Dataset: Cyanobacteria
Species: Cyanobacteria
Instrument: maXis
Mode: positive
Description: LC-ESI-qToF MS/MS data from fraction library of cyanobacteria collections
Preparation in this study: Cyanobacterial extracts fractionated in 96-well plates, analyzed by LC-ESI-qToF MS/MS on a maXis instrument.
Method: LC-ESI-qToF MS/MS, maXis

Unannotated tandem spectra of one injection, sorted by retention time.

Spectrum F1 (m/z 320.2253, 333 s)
data <- data.frame(mz = c(188.053, 242.280, 247.096, 273.071, 280.195, 298.110, 301.215, 302.219, 318.238, 320.228),
  intensity = c(228, 274, 207, 216, 216, 224, 589, 626, 987, 999))

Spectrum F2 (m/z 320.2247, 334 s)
data <- data.frame(mz = c(172.142, 175.148, 233.016, 240.148, 242.285, 257.176, 301.214, 302.217, 318.238, 320.228),
  intensity = c(141, 152, 155, 133, 209, 155, 999, 380, 274, 611))

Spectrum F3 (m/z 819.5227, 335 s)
data <- data.frame(mz = c(164.068, 166.083, 222.110, 228.145, 250.105, 251.111, 268.117, 376.247, 466.276, 467.276),
  intensity = c(180, 234, 143, 119, 999, 196, 239, 363, 399, 144))

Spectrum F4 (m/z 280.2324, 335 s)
data <- data.frame(mz = c(95.085, 109.101, 121.102, 123.116, 135.117, 163.147, 179.141, 195.134, 209.154, 243.210),
  intensity = c(633, 859, 615, 889, 615, 749, 554, 761, 999, 962))

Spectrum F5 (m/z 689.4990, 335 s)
data <- data.frame(mz = c(152.067, 206.115, 207.115, 208.095, 335.192, 336.251, 337.180, 376.247, 377.248, 378.251),
  intensity = c(58, 49, 44, 90, 84, 218, 60, 999, 270, 88))

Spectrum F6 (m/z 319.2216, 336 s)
data <- data.frame(mz = c(125.044, 242.046, 251.112, 287.261, 301.082, 301.212, 302.221, 303.224, 317.206, 319.224),
  intensity = c(31, 32, 33, 40, 35, 217, 103, 49, 36, 999))

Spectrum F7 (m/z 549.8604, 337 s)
data <- data.frame(mz = c(252.144, 261.149, 280.156, 355.226, 355.728, 364.231, 364.732, 373.236, 392.210, 549.865),
  intensity = c(103, 127, 116, 299, 235, 318, 168, 334, 104, 999))

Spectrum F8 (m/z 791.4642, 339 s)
data <- data.frame(mz = c(242.072, 270.065, 288.077, 376.245, 395.149, 436.264, 438.217, 439.221, 444.234, 791.469),
  intensity = c(247, 592, 488, 999, 777, 399, 791, 263, 299, 943))

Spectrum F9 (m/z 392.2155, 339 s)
data <- data.frame(mz = c(128.070, 154.015, 289.155, 364.183, 364.228, 373.237, 373.739, 382.243, 390.231, 392.220),
  intensity = c(127, 121, 157, 131, 262, 999, 474, 125, 147, 962))

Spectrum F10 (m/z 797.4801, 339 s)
data <- data.frame(mz = c(376.246, 377.248, 378.250, 444.234, 445.236, 729.504),
  intensity = c(999, 203, 31, 260, 80, 35))

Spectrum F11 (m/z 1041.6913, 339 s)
data <- data.frame(mz = c(341.206, 376.245, 502.284, 503.286, 520.295, 670.432, 688.445, 689.448, 694.460, 1041.699),
  intensity = c(291, 260, 574, 205, 323, 208, 999, 470, 253, 206))

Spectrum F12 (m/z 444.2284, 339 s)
data <- data.frame(mz = c(111.023, 154.093, 180.103, 254.137, 255.139, 366.263, 367.275, 376.247, 377.247, 426.218),
  intensity = c(72, 87, 85, 271, 154, 148, 104, 999, 261, 82))

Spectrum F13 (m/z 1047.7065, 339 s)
data <- data.frame(mz = c(341.207, 342.209, 376.247, 377.249, 502.281, 689.444, 690.448, 694.463, 695.465, 696.465),
  intensity = c(999, 191, 489, 103, 67, 89, 72, 638, 214, 97))

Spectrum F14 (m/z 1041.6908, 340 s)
data <- data.frame(mz = c(335.189, 341.206, 376.245, 502.284, 503.288, 520.295, 670.434, 688.445, 689.450, 694.463),
  intensity = c(106, 250, 222, 481, 180, 294, 169, 999, 383, 228))

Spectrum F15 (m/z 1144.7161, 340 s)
data <- data.frame(mz = c(376.249, 377.140, 395.150, 438.216, 439.218, 456.226, 457.227, 791.475, 792.474, 793.478),
  intensity = c(114, 122, 562, 837, 190, 169, 97, 999, 322, 113))

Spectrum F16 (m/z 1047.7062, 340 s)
data <- data.frame(mz = c(341.207, 342.210, 376.246, 377.247, 503.285, 689.446, 690.451, 694.464, 695.469, 696.468),
  intensity = c(999, 260, 526, 210, 66, 117, 100, 775, 295, 134))

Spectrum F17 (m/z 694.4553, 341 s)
data <- data.frame(mz = c(341.206, 342.207, 364.231, 376.166, 376.246, 377.250, 549.867, 550.368, 550.871, 694.457),
  intensity = c(757, 181, 159, 100, 999, 363, 368, 121, 102, 153))

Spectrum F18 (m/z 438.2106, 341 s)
data <- data.frame(mz = c(176.040, 194.051, 210.050, 212.058, 224.057, 228.054, 270.064, 271.068, 288.075, 438.216),
  intensity = c(103, 151, 120, 126, 125, 122, 546, 103, 352, 999))

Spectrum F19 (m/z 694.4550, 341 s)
data <- data.frame(mz = c(323.196, 341.207, 342.210, 376.246, 377.251, 400.215, 549.868, 550.365, 550.863, 694.462),
  intensity = c(107, 999, 273, 889, 191, 89, 135, 140, 79, 158))

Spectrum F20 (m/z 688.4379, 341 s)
data <- data.frame(mz = c(317.179, 335.190, 336.192, 353.202, 376.246, 377.251, 378.258, 392.220, 502.283, 688.446),
  intensity = c(374, 431, 188, 409, 999, 257, 107, 221, 180, 592))

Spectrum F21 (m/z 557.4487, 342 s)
data <- data.frame(mz = c(175.155, 187.148, 201.165, 226.110, 242.053, 336.253, 337.254, 376.245, 521.445, 539.440),
  intensity = c(427, 396, 379, 480, 387, 999, 564, 625, 898, 687))

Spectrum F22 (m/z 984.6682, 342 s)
data <- data.frame(mz = c(317.180, 353.198, 376.246, 502.285, 503.289, 520.296, 670.440, 688.446, 689.449, 690.455),
  intensity = c(118, 123, 148, 321, 185, 157, 142, 999, 424, 206))

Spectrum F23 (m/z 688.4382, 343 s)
data <- data.frame(mz = c(317.181, 333.202, 335.193, 336.254, 353.199, 354.198, 376.246, 377.251, 502.286, 688.446),
  intensity = c(195, 128, 193, 243, 151, 129, 999, 282, 230, 921))

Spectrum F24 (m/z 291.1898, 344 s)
data <- data.frame(mz = c(109.106, 135.116, 160.134, 195.091, 233.150, 264.101, 275.201, 276.216, 289.177, 291.193),
  intensity = c(88, 123, 192, 95, 92, 87, 560, 129, 94, 999))

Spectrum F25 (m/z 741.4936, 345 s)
data <- data.frame(mz = c(376.246, 377.246, 387.236, 388.248, 389.246, 390.225, 390.254, 391.183, 392.218, 393.211),
  intensity = c(999, 607, 175, 851, 230, 205, 173, 150, 433, 359))

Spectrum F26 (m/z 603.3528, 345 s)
data <- data.frame(mz = c(152.065, 197.142, 205.124, 208.093, 244.145, 250.105, 376.247, 377.250, 378.246, 437.155),
  intensity = c(74, 61, 49, 76, 60, 343, 999, 181, 61, 49))

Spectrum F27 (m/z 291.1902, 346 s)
data <- data.frame(mz = c(147.118, 168.016, 173.130, 177.132, 197.025, 245.149, 257.192, 269.090, 275.202, 291.194),
  intensity = c(54, 61, 53, 52, 57, 74, 86, 58, 124, 999))

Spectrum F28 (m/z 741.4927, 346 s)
data <- data.frame(mz = c(152.067, 166.086, 376.244, 387.247, 388.247, 389.254, 390.226, 390.243, 390.282, 392.220),
  intensity = c(219, 293, 999, 194, 432, 325, 154, 276, 164, 592))

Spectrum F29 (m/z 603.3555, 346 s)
data <- data.frame(mz = c(152.068, 208.107, 247.112, 250.104, 331.172, 342.205, 376.246, 377.248, 388.044, 424.248),
  intensity = c(140, 82, 47, 120, 46, 47, 999, 322, 54, 60))

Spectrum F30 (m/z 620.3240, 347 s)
data <- data.frame(mz = c(210.083, 278.050, 351.265, 376.245, 392.226, 432.225, 464.198, 617.385, 618.417, 620.329),
  intensity = c(77, 76, 71, 156, 100, 75, 66, 131, 66, 999))
